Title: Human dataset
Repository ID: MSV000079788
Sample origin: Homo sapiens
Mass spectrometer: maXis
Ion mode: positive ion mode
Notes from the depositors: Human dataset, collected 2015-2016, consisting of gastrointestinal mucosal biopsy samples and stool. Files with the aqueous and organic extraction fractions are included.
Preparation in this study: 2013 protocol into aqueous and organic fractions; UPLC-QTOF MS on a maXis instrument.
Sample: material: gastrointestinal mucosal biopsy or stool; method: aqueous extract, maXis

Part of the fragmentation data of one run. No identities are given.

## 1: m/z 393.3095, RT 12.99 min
393.314[16],349.201[5],313.171[3],305.334[3],286.809[3],263.238[3],240.095[3],235.164[3],217.204[3],203.027[3],201.049[3],199.007[3],195.079[3],189.110[3],185.015[5],184.991[7],183.122[3],178.007[3],173.018[6],171.038[3],167.041[6],165.116[3],158.983[3],153.002[3],151.031[3],150.032[37],149.062[7],149.028[100],148.962[4],147.119[4],121.060[4],121.034[12],111.090[3],106.002[3],98.965[4],97.104[4]

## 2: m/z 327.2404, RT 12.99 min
327.240[100],325.219[11],322.138[10],311.222[9],300.240[9],285.297[9],284.305[17],261.898[10],256.894[10],251.920[16],243.887[12],239.993[10],234.905[11],233.920[10],224.119[10],223.855[10],210.891[10],209.122[10],203.875[14],199.160[12],194.875[10],185.080[10],184.931[9],161.067[9],148.093[10],145.147[10],143.149[9],141.998[10],140.086[9],130.122[9],122.111[9],116.975[10],115.967[12],111.124[11],97.077[11],95.087[14]

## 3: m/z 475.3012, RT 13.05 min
473.393[13],473.361[18],446.062[14],427.156[9],419.280[11],411.982[9],395.132[9],364.183[26],363.182[54],357.926[11],357.772[9],355.216[9],354.987[11],341.315[23],337.793[12],333.826[10],326.042[13],315.858[10],308.122[19],307.115[100],306.054[10],301.146[13],275.095[10],252.152[10],252.061[21],251.054[53],191.047[9],183.047[11],178.098[11],171.124[10],156.895[12],147.033[9],146.913[11],140.070[10],134.984[10],68.027[9]

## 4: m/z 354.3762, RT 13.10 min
354.375[100],345.827[7],334.201[10],324.153[6],310.346[8],308.815[8],290.884[7],289.228[6],285.304[10],284.296[48],284.243[7],269.914[7],264.273[7],254.140[7],229.196[6],228.240[8],226.181[9],216.871[8],203.068[7],200.119[10],184.074[8],181.101[6],177.111[6],167.000[9],165.090[7],159.122[6],158.163[8],158.103[8],137.966[8],128.109[9],117.075[8],116.965[8],115.967[8],114.987[7],107.087[6],102.092[6]

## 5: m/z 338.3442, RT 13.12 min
338.342[100],323.165[15],321.312[24],313.881[20],309.218[15],284.290[15],277.301[14],270.293[16],265.256[17],224.241[15],207.229[14],197.134[13],196.142[13],191.177[16],181.167[17],179.147[17],177.157[15],170.164[16],169.107[17],167.174[15],167.136[15],163.153[21],156.169[14],149.133[30],142.117[14],137.136[15],135.112[14],135.081[17],128.109[14],125.100[14],121.103[17],112.123[14],109.107[16],100.080[15],95.083[14],91.067[20]

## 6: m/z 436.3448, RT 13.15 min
417.353[16],397.308[16],397.229[14],395.290[15],395.227[20],394.433[19],391.357[15],377.285[15],358.712[19],352.766[19],347.174[17],341.347[14],327.070[16],322.150[15],301.144[15],296.146[15],270.065[16],214.985[21],214.261[17],210.117[19],205.190[22],203.185[15],193.055[16],189.041[20],187.230[16],185.161[18],185.009[14],177.127[15],170.975[16],169.026[33],167.032[19],161.135[18],157.006[21],149.023[100],112.997[25],95.003[21]

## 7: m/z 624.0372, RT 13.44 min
624.035[2],622.031[100],558.018[6],541.008[2],540.007[14],478.983[2],477.989[7],475.995[4],455.988[3],413.977[3],393.971[5]

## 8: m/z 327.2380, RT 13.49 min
327.238[100],325.221[16],309.226[10],285.297[8],284.309[8],283.209[9],282.206[9],263.900[10],261.889[7],253.200[9],247.251[8],235.892[11],227.070[7],220.877[9],217.894[9],215.899[18],214.006[8],213.876[8],212.242[10],205.218[8],202.137[10],191.186[11],186.235[10],184.095[8],165.161[10],161.134[7],158.966[7],151.040[9],149.104[10],148.084[8],145.100[7],124.104[7],123.123[7],116.984[11],115.968[13],112.114[8]

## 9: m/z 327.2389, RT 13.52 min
327.239[100],325.223[21],325.172[8],285.298[8],285.230[9],261.898[13],256.132[8],247.180[8],243.891[10],241.175[10],239.118[8],238.889[13],237.170[8],233.908[18],229.903[8],226.993[11],221.087[8],220.870[7],217.892[9],211.120[8],204.854[8],197.133[7],192.880[8],188.128[7],176.883[8],167.155[9],165.143[10],162.916[9],160.122[9],149.136[9],121.109[10],119.087[7],118.967[9],114.099[9],100.010[8],91.056[9]

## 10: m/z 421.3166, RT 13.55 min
421.317[100],373.366[5],367.259[6],366.251[14],365.252[30],364.102[5],359.216[5],357.179[5],341.281[5],330.759[7],309.190[11],307.111[6],285.214[4],283.153[6],283.109[6],278.115[4],264.274[7],263.233[6],251.130[5],243.869[5],231.223[5],213.023[6],204.152[7],184.069[5],176.997[5],167.040[5],163.053[6],161.107[5],156.984[4],152.997[6],150.053[7],149.024[20],145.020[5],141.000[6],140.090[5],136.934[5]

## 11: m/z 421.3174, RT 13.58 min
421.318[100],390.348[9],377.399[10],377.191[9],376.234[9],366.261[14],365.256[66],359.216[14],343.176[9],333.230[10],331.244[10],310.195[12],309.260[11],309.189[27],268.042[9],265.279[8],253.122[9],248.132[8],209.151[12],205.892[11],203.041[9],199.025[11],196.072[11],193.205[9],185.002[10],179.022[12],173.012[10],164.910[8],158.990[9],153.143[8],151.034[16],150.032[10],149.024[25],122.103[8],116.103[8],95.090[8]

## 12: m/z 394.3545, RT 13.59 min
394.354[100],392.342[1],377.399[1],351.262[1],349.320[1],325.267[1],324.268[1],323.267[9],322.258[19],320.064[1],307.132[1],284.758[1],282.229[1],281.221[1],257.911[1],252.179[1],251.169[1],233.129[1],215.184[1],190.084[1],179.189[1],173.026[1],151.815[1],150.032[1],149.027[1],148.114[1],145.042[1],136.103[1],135.876[1],135.103[1],134.099[15],119.073[1],106.067[1],95.088[1],67.958[1]
